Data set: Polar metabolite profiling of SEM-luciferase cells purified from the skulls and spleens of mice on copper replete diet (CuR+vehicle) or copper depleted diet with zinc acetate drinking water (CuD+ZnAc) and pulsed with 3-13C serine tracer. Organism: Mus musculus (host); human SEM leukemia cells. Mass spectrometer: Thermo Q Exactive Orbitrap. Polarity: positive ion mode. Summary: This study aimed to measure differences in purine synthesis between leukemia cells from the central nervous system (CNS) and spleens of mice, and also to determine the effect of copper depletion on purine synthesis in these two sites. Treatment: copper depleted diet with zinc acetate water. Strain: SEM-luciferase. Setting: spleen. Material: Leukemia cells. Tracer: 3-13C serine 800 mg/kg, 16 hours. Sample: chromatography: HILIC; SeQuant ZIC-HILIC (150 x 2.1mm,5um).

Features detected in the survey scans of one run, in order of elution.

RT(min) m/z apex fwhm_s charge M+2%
16.99 476.277 4.9e4 19 - -
17.01 221.000 5.6e4 11 - -
17.03 240.155 5.0e4 12 - -
17.03 227.125 4.8e4 18 - -
17.03 665.432 4.6e4 20 - -
17.05 371.144 5.2e4 26 - -
17.05 291.034 4.6e4 17 - -
17.05 282.123 4.4e4 24 - -
17.05 155.117 4.4e4 7 - -
17.10 166.097 4.8e4 22 - -
17.10 307.256 4.6e4 11 - -
17.10 123.091 4.6e4 18 - -
17.10 236.124 4.5e4 19 - -
17.14 279.092 5.6e4 21 - -
17.14 207.122 4.6e4 25 - -
17.14 72.044 4.4e4 11 - -
17.16 533.354 5.6e4 22 - -
17.18 118.082 7.8e4 31 - -
17.18 122.060 4.4e4 14 - -
17.20 89.071 5.1e4 11 - -
17.20 254.102 5.1e4 20 - -
17.24 178.049 4.5e4 31 - -
17.24 258.199 4.4e4 8 - -
17.26 115.086 4.6e4 12 - -
17.26 316.271 4.6e4 9 - -
17.28 124.041 5.6e4 9 - -
17.28 378.856 4.6e4 13 - -
17.32 208.095 4.4e4 22 - -
17.40 221.000 9.7e4 19 - -
